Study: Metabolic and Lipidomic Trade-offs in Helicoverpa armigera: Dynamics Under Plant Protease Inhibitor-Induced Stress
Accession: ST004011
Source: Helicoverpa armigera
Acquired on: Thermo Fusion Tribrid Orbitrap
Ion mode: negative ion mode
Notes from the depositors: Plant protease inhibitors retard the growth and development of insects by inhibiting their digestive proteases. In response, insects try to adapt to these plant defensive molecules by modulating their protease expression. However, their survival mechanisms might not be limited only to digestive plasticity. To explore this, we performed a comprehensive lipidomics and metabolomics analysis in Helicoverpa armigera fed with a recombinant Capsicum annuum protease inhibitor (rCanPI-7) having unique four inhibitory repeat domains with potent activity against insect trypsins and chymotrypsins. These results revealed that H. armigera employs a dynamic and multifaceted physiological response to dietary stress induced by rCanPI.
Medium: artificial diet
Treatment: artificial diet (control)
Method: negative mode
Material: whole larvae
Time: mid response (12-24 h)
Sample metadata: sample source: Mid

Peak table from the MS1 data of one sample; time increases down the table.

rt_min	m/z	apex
6.77	873.2294	3.5e4
6.77	941.2166	2.6e4
6.77	550.2822	2.4e4
6.77	591.2510	2.2e4
6.77	659.2387	2.1e4
6.77	1009.2041	1.9e4
6.77	703.5283	1.7e4
6.77	795.2133	1.5e4
6.77	931.1882	1.3e4
6.77	863.2011	1.3e4
6.77	637.4327	1.1e4
6.80	523.2633	2.5e4
6.80	727.2259	1.9e4
6.80	261.1345	1.7e4
6.80	341.2334	9.8e3
6.83	500.3958	3.8e4
6.83	591.3213	1.9e4
6.83	356.1665	1.3e4
6.86	551.3053	4.3e4
6.86	499.3641	2.2e4
6.86	411.3119	1.3e4
6.86	855.5271	1.1e4
6.89	594.3962	6.8e4
6.89	361.1634	5.6e4
6.89	559.3079	5.5e4
6.89	494.3338	3.9e4
6.89	374.1323	3.8e4
6.89	770.4992	3.7e4
6.89	856.5349	3.4e4
6.89	433.1129	3.0e4
6.89	381.1615	2.9e4
6.89	627.2954	2.9e4
6.89	423.1459	2.5e4
6.89	711.5062	2.4e4
6.89	514.3751	2.3e4
6.89	695.2829	2.2e4
6.89	427.1145	2.0e4
6.89	384.1611	1.8e4
6.89	693.4949	1.7e4
6.89	657.4225	1.6e4
6.89	367.2467	1.6e4
6.89	462.3205	1.4e4
6.89	510.1543	1.4e4
6.89	435.1152	1.4e4
6.89	376.1296	1.3e4
6.89	701.4769	1.2e4
6.89	257.0519	1.2e4
6.89	707.4745	1.1e4
6.89	388.1178	9.7e3
6.89	235.9261	9.3e3
6.92	400.1559	7.3e4
6.92	338.1974	5.6e4
6.92	589.9015	3.1e4
6.92	525.3801	2.9e4
6.92	236.1054	2.3e4
6.92	442.1667	2.3e4
6.92	709.4901	2.0e4
6.92	439.8884	2.0e4
6.92	430.1136	2.0e4
6.92	651.3884	1.8e4
6.92	691.4793	1.6e4
6.92	837.4869	1.5e4
6.92	659.4514	1.4e4
6.92	485.2831	1.4e4
6.92	432.1138	1.4e4
6.92	768.4827	1.4e4
6.92	478.3314	1.3e4
6.92	527.1830	1.2e4
6.92	323.2204	1.1e4
6.92	831.2585	1.1e4
6.92	429.1127	1.1e4
6.92	318.9473	1.1e4
6.92	459.1955	1.0e4
6.92	608.3967	1.0e4
6.92	671.4174	1.0e4
6.92	699.4611	9.9e3
6.95	371.1532	5.8e4
6.95	943.4724	4.9e4
6.95	309.1708	4.6e4
6.95	353.1640	3.6e4
6.95	473.2828	3.5e4
6.95	769.5004	2.6e4
6.95	763.5374	1.9e4
6.95	371.9011	1.9e4
6.95	447.3330	1.1e4
6.95	613.3890	1.1e4
6.95	665.5004	1.0e4
6.98	353.2699	6.2e4
6.98	301.2385	2.1e4
6.98	642.3502	2.1e4
6.98	1079.4470	1.7e4
6.98	599.3957	1.4e4
6.98	905.4742	1.2e4
7.01	459.3483	2.5e4
7.01	663.1581	1.3e4
7.01	739.3371	9.8e3
7.04	875.5318	4.5e4
7.04	508.3411	3.4e4
7.04	533.2349	2.1e4
7.07	383.3168	2.8e4
